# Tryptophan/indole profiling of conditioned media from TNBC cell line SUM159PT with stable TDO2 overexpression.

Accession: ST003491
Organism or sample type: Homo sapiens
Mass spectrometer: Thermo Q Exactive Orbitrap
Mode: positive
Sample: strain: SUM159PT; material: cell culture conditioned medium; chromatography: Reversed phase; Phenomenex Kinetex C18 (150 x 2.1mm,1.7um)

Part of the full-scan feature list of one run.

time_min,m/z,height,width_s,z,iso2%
0.59,907.327,1.1e5,1,-,-
0.59,827.840,1.0e5,1,-,-
0.60,872.831,5.3e5,2,-,-
0.60,627.006,5.3e5,2,-,-
0.60,786.823,4.7e5,2,-,-
0.60,778.838,4.5e5,1,-,-
0.60,642.862,4.3e5,1,-,-
0.60,676.856,4.2e5,2,-,-
0.60,812.830,4.1e5,1,-,-
0.60,710.849,4.0e5,2,-,-
0.60,608.868,3.9e5,1,-,-
0.60,694.994,3.8e5,2,-,-
0.60,854.811,3.8e5,2,-,-
0.60,336.015,3.8e5,3,-,-
0.60,669.370,3.7e5,1,-,-
0.60,744.843,3.7e5,1,-,-
0.60,737.358,3.5e5,1,-,-
0.60,703.364,3.3e5,2,-,-
0.60,940.819,3.2e5,1,-,-
0.60,762.981,3.1e5,2,-,-
0.60,922.799,2.9e5,1,-,-
0.60,463.025,2.9e5,2,-,-
0.60,596.946,2.8e5,1,-,-
0.60,635.377,2.8e5,1,-,-
0.60,599.000,2.4e5,2,-,-
0.60,562.953,2.4e5,1,-,-
0.60,698.928,2.4e5,1,-,-
0.60,601.383,2.3e5,2,-,-
0.60,258.899,2.2e5,2,-,-
0.60,839.339,2.1e5,1,-,-
0.60,160.968,2.1e5,3,-,-
0.60,657.872,2.0e5,1,-,-
0.60,268.027,2.0e5,2,-,-
0.60,404.002,1.9e5,2,-,-
0.60,666.988,1.9e5,1,-,-
0.60,830.968,1.8e5,2,-,-
0.60,471.989,1.7e5,2,-,-
0.60,880.817,1.4e5,1,-,-
0.60,380.898,1.2e5,1,-,-
0.60,734.974,1.2e5,2,-,-
